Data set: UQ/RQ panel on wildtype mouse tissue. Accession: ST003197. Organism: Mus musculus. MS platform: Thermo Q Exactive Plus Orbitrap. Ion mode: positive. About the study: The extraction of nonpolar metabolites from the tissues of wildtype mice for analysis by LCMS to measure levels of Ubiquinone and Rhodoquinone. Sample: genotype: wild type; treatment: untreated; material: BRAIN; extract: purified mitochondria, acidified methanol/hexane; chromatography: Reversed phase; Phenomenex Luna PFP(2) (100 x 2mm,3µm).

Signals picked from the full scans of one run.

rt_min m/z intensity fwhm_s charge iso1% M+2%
10.31 856.507 7.4e4 6 - - -
10.31 822.618 3.2e4 2 - - -
10.31 890.446 7.5e4 1 - - -
10.31 820.597 4.4e4 1 - - -
10.31 878.574 5.5e4 3 - - -
10.31 821.608 4.0e4 10 - - -
10.31 865.443 3.7e4 2 - - -
10.31 894.464 3.3e4 2 - - -
10.31 940.461 3.2e4 1 - - -
10.31 861.523 6.2e4 2 - - -
10.31 857.512 5.5e4 7 - - -
10.32 804.441 7.0e4 2 - - -
10.32 831.462 4.2e4 5 - - -
10.32 867.444 3.5e4 2 - - -
10.32 795.574 3.3e4 4 - - -
10.32 766.248 3.6e4 4 - - -
10.32 801.535 3.9e4 2 - - -
10.32 928.607 7.0e4 3 - - -
10.33 856.515 6.9e4 1 - - -
10.33 718.530 1.1e5 40 - - -
10.33 890.460 7.5e4 2 - - -
10.33 830.567 5.1e4 9 - - -
10.33 908.523 5.4e4 14 - - -
10.33 843.431 3.3e4 2 - - -
10.33 842.574 1.1e5 35 - - -
10.33 912.568 4.1e4 5 - - -
10.34 721.575 5.6e4 8 - - -
10.34 636.345 3.6e4 1 - - -
10.34 925.510 4.0e4 2 - - -
10.34 612.182 3.4e4 26 - - -
10.34 911.557 5.5e4 2 - - -
10.34 878.555 4.8e4 1 - - -
10.34 734.840 3.7e4 2 - - -
10.35 824.457 5.6e4 2 - - -
10.35 820.601 5.2e4 2 - - -
10.35 830.440 4.8e4 1 - - -
10.35 734.778 3.2e4 3 - - -
10.35 760.873 5.6e4 2 - - -
10.35 724.793 3.7e4 1 - - -
10.35 800.530 7.6e4 5 - - -
10.35 841.576 7.3e4 10 - - -
10.35 755.565 5.5e4 1 - - -
10.35 802.566 4.0e4 1 - - -
10.35 785.585 1.4e5 45 - - -
10.35 814.665 1.4e5 3 - - -
10.35 884.530 7.1e4 2 - - -
10.35 804.439 5.6e4 2 - - -
10.35 766.826 3.9e4 2 - - -
10.35 950.754 3.7e4 13 - - -
10.35 766.248 3.4e4 4 - - -
10.36 890.626 3.9e4 1 - - -
10.36 928.610 5.6e4 1 - - -
10.36 846.459 3.6e4 3 1 76 -
10.36 928.583 5.8e4 6 - - -
10.36 833.239 4.3e4 11 - - -
10.37 890.616 3.3e4 2 - - -
10.37 824.457 4.5e4 1 - - -
10.37 828.555 5.3e4 4 - - -
10.37 943.476 3.5e4 4 - - -
10.37 907.508 7.6e4 5 - - -
10.37 890.622 4.0e4 5 - - -
10.37 745.572 3.5e4 2 - - -
10.37 865.442 3.2e4 2 - - -
10.37 913.439 3.1e4 3 - - -
10.38 759.579 8.2e4 1 - - -
10.38 910.532 4.3e4 1 - - -
10.38 774.836 6.3e4 7 - - -
10.38 824.452 6.3e4 3 - - -
10.38 766.826 3.8e4 1 - - -
10.38 606.550 6.3e4 16 - - -
10.38 866.459 6.1e4 1 - - -
10.38 861.523 4.8e4 10 - - -
10.38 864.451 4.8e4 13 - - -
10.39 830.458 4.8e4 1 - - -
10.39 889.569 4.3e4 1 - - -
10.39 734.842 3.9e4 1 - - -
10.39 805.564 8.0e4 1 - - -
10.39 875.729 6.5e4 23 - - -
10.39 911.555 5.0e4 1 - - -
10.39 867.464 3.4e4 1 - - -
10.39 803.440 7.2e4 3 - - -
10.39 878.560 5.0e4 3 - - -
10.39 620.436 3.7e4 22 - - -
10.40 814.532 7.2e4 9 - - -
10.40 865.440 3.6e4 8 - - -
10.40 833.240 3.6e4 5 - - -
10.40 805.446 6.4e4 26 - - -
10.40 831.463 5.1e4 3 - - -
10.40 929.583 3.2e4 1 - - -
10.41 820.610 6.1e4 1 - - -
10.41 925.505 4.0e4 7 - - -
10.41 897.478 4.7e4 7 - - -
10.41 843.443 4.0e4 2 - - -
10.41 802.569 3.9e4 1 - - -
10.41 818.713 3.6e4 19 - - -
10.41 924.739 3.4e4 2 - - -
10.41 869.585 3.9e4 1 - - -
10.41 894.464 3.4e4 2 - - -
10.41 923.496 3.3e4 3 - - -
10.42 813.526 1.4e5 4 - - -
